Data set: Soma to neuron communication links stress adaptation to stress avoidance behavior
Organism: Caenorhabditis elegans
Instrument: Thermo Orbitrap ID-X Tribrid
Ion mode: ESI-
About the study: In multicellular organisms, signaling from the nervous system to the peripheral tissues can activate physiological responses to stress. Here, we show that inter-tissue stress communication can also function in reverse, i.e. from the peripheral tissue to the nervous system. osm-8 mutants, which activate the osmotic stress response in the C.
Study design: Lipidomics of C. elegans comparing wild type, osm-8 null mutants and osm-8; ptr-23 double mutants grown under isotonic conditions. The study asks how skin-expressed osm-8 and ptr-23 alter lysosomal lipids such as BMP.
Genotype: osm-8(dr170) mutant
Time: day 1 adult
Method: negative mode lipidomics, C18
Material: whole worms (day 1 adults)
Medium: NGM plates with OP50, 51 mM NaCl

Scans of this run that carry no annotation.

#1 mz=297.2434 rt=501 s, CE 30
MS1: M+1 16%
215.093 | 4; 297.243 | 100

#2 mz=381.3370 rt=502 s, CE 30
88.197 | 17; 117.277 | 16; 143.435 | 19; 217.004 | 36; 249.671 | 15; 343.639 | 18; 381.340 | 100

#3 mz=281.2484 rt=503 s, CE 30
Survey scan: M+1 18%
268.536 | 2; 281.249 | 100

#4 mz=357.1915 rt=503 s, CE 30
59.014 | 100; 87.009 | 66; 113.061 | 46; 143.071 | 44; 167.890 | 37; 317.022 | 34; 357.189 | 64

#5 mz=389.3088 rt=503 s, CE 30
59.014 | 100; 87.009 | 16; 329.161 | 8; 336.351 | 7

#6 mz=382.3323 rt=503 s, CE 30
83.735 | 100

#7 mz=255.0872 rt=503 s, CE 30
113.061 | 100

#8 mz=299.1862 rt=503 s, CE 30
59.014 | 79; 87.009 | 37; 175.910 | 23; 217.004 | 100; 299.188 | 56

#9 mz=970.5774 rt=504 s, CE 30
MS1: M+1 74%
141.017 | 100; 177.214 | 4; 305.248 | 6; 814.543 | 5; 924.971 | 4

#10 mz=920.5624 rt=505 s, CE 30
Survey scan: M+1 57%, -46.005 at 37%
106.353 | 12; 141.017 | 100; 142.693 | 10

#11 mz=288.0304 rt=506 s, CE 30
59.014 | 100; 185.963 | 4; 203.973 | 10; 227.973 | 13; 228.979 | 4

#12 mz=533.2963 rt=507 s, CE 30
59.014 | 100; 223.063 | 68; 231.039 | 50; 235.194 | 58; 431.158 | 59; 446.509 | 63

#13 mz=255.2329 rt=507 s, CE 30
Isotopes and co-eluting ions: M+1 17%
87.008 | 1; 173.045 | 1; 255.233 | 100

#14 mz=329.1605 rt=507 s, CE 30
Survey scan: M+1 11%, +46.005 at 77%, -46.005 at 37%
59.014 | 100; 87.009 | 27; 143.071 | 34; 295.232 | 21; 329.163 | 60

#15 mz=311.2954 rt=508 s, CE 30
223.206 | 19; 311.298 | 100

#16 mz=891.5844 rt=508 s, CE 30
252.893 | 12; 301.218 | 38; 302.221 | 45; 303.228 | 40; 304.235 | 30; 305.248 | 100; 306.251 | 100; 307.257 | 41; 817.551 | 39

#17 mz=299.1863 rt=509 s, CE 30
59.014 | 100; 76.060 | 30; 87.009 | 80; 149.894 | 28; 206.221 | 27; 217.003 | 61; 280.254 | 32; 299.189 | 73

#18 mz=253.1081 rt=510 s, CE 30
160.853 | 18; 168.009 | 16; 209.155 | 100

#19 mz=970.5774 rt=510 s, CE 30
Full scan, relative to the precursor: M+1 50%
141.017 | 100; 143.965 | 3; 227.288 | 3; 305.249 | 6

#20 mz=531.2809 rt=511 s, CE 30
59.014 | 100; 104.889 | 36; 113.026 | 43; 343.079 | 48

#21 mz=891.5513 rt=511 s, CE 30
124.110 | 15; 259.236 | 22; 284.090 | 19; 301.218 | 61; 302.222 | 58; 303.228 | 62; 305.249 | 65; 306.252 | 100; 307.256 | 47; 817.545 | 36

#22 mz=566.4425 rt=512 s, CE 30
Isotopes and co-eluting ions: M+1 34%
99.009 | 100

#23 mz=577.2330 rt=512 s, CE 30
117.029 | 18; 152.045 | 19; 493.140 | 70; 561.201 | 100; 577.229 | 29

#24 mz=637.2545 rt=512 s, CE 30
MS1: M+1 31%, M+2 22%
178.894 | 61; 197.967 | 64; 298.038 | 62; 493.137 | 100; 561.207 | 85

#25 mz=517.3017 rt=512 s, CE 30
59.014 | 100; 97.066 | 67; 113.060 | 44; 159.177 | 41; 237.945 | 34

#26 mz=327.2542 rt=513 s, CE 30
59.014 | 75; 89.101 | 20; 188.115 | 19; 269.176 | 23; 327.256 | 100

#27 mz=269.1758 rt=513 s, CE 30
59.013 | 81; 269.177 | 100

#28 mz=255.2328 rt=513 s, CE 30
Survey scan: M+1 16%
87.009 | 1; 255.233 | 100

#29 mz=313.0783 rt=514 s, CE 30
59.014 | 31; 87.009 | 9; 91.022 | 100

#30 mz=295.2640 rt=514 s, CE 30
61.426 | 15; 64.152 | 14; 69.840 | 12; 70.172 | 14; 71.863 | 14; 73.412 | 15; 115.361 | 15; 136.511 | 15; 295.266 | 100
